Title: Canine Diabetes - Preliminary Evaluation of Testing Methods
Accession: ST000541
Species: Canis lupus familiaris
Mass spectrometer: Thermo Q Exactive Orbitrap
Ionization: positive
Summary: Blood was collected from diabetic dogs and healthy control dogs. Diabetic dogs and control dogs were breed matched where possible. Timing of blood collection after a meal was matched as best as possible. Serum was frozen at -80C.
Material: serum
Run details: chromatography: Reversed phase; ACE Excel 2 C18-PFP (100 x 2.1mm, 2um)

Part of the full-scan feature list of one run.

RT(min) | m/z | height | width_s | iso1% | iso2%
11.19 | 155.106 | 2.2e5 | 5 | - | -
11.19 | 99.014 | 1.6e5 | 10 | - | -
11.19 | 90.507 | 9.8e5 | 1 | - | -
11.20 | 91.504 | 4.4e5 | 2 | - | -
11.21 | 89.507 | 1.0e6 | 3 | - | -
11.22 | 79.018 | 1.5e5 | 1 | - | -
11.23 | 91.504 | 4.2e5 | 1 | - | -
11.23 | 82.537 | 2.7e5 | 1 | - | -
11.23 | 412.326 | 1.6e5 | 7 | 29 | -
11.23 | 102.008 | 2.3e5 | 5 | - | -
11.23 | 92.522 | 2.7e5 | 4 | - | -
11.23 | 89.008 | 2.3e5 | 2 | - | -
11.23 | 95.045 | 2.0e5 | 1 | - | -
11.24 | 82.022 | 4.9e5 | 2 | - | -
11.24 | 82.537 | 2.6e5 | 3 | - | -
11.25 | 79.018 | 1.8e5 | 6 | - | -
11.25 | 89.507 | 9.2e5 | 1 | - | -
11.25 | 83.517 | 1.8e5 | 3 | - | -
11.26 | 215.164 | 3.9e5 | 3 | - | -
11.26 | 95.044 | 2.7e5 | 21 | - | -
11.26 | 197.153 | 1.7e5 | 3 | 16 | -
11.26 | 168.085 | 1.5e5 | 3 | 18 | -
11.27 | 89.507 | 9.5e5 | 3 | - | -
11.28 | 82.022 | 4.5e5 | 3 | - | -
11.28 | 89.008 | 2.4e5 | 4 | - | -
11.28 | 83.517 | 1.9e5 | 2 | - | -
11.29 | 268.188 | 4.3e5 | 15 | - | -
11.29 | 134.045 | 5.3e5 | 2 | - | -
11.31 | 90.507 | 1.2e6 | 8 | - | -
11.31 | 89.507 | 1.1e6 | 3 | - | -
11.31 | 70.012 | 5.8e5 | 5 | - | -
11.31 | 82.022 | 5.6e5 | 4 | - | -
11.31 | 102.006 | 2.7e5 | 2 | - | -
11.31 | 211.169 | 2.4e5 | 17 | - | -
11.31 | 83.517 | 1.7e5 | 1 | - | -
11.32 | 166.097 | 1.9e5 | 83 | - | -
11.32 | 251.180 | 1.2e6 | 14 | - | -
11.32 | 109.042 | 2.1e5 | 56 | - | -
11.33 | 174.601 | 4.1e5 | 13 | 22 | -
11.33 | 102.061 | 2.6e5 | 8 | - | -
11.34 | 449.326 | 2.1e5 | 2 | 30 | -
11.34 | 89.008 | 3.0e5 | 3 | - | -
11.34 | 193.158 | 1.6e5 | 17 | - | -
11.35 | 82.537 | 2.8e5 | 4 | - | -
11.35 | 83.517 | 1.8e5 | 2 | - | -
11.35 | 91.504 | 4.6e5 | 8 | - | -
11.35 | 225.195 | 3.1e5 | 3 | 17 | -
11.35 | 266.151 | 2.2e5 | 15 | - | -
11.36 | 103.037 | 1.8e5 | 12 | - | -
11.36 | 82.022 | 4.8e5 | 1 | - | -
11.37 | 89.507 | 9.4e5 | 3 | - | -
11.37 | 89.008 | 2.6e5 | 3 | - | -
11.38 | 82.537 | 2.6e5 | 44 | - | -
11.38 | 83.517 | 1.8e5 | 2 | - | -
11.38 | 331.247 | 2.2e5 | 3 | 21 | -
11.38 | 163.093 | 1.5e5 | 2 | - | -
11.39 | 70.012 | 5.4e5 | 3 | - | -
11.39 | 82.022 | 4.7e5 | 5 | - | -
11.39 | 91.504 | 5.0e5 | 3 | - | -
11.40 | 273.253 | 3.0e5 | 12 | - | -
11.41 | 259.237 | 1.8e5 | 6 | - | -
11.41 | 70.012 | 4.5e5 | 1 | - | -
11.41 | 193.573 | 1.9e5 | 2 | - | -
11.42 | 164.060 | 9.3e5 | 2 | 18 | -
11.42 | 154.033 | 6.5e5 | 2 | 14 | -
11.42 | 152.533 | 2.8e5 | 2 | 17 | -
11.42 | 172.046 | 2.8e5 | 2 | 25 | -
11.42 | 145.530 | 2.8e5 | 2 | - | -
11.42 | 144.048 | 2.4e5 | 2 | - | -
11.42 | 174.044 | 2.3e5 | 2 | - | -
11.42 | 144.563 | 1.9e5 | 2 | - | -
11.42 | 186.055 | 6.0e5 | 2 | 18 | -
11.42 | 229.049 | 4.9e5 | 2 | 35 | -
11.42 | 173.046 | 4.7e5 | 2 | 14 | -
11.42 | 103.054 | 2.8e5 | 2 | - | -
11.42 | 376.201 | 2.5e5 | 3 | 25 | -
11.42 | 207.054 | 2.5e5 | 2 | 27 | -
11.42 | 257.080 | 2.1e5 | 1 | 29 | -
11.42 | 89.008 | 2.0e5 | 1 | - | -
11.42 | 330.075 | 1.9e5 | 2 | - | -
11.42 | 289.049 | 1.7e5 | 2 | - | -
11.42 | 190.086 | 1.6e5 | 2 | - | -
11.42 | 575.233 | 1.6e5 | 1 | 27 | -
11.42 | 151.533 | 3.6e5 | 2 | 15 | -
11.42 | 249.562 | 3.0e5 | 2 | 29 | -
11.42 | 149.059 | 2.7e5 | 2 | - | -
11.42 | 167.083 | 2.4e5 | 2 | - | -
11.42 | 386.138 | 2.4e5 | 3 | - | -
11.42 | 131.049 | 2.1e5 | 2 | - | -
11.42 | 167.538 | 1.9e5 | 2 | - | -
11.42 | 156.071 | 1.8e5 | 2 | 30 | -
11.42 | 569.216 | 1.6e5 | 2 | - | -
11.43 | 310.102 | 2.8e5 | 2 | 18 | -
11.43 | 345.111 | 1.8e5 | 3 | - | -
11.43 | 79.018 | 1.7e5 | 11 | - | -
11.43 | 602.448 | 1.5e5 | 9 | 38 | -
11.43 | 171.138 | 2.1e5 | 5 | - | -
11.43 | 84.064 | 8.2e5 | 5 | - | -
11.44 | 248.554 | 2.7e5 | 2 | - | -
11.44 | 301.074 | 3.9e5 | 2 | 17 | -
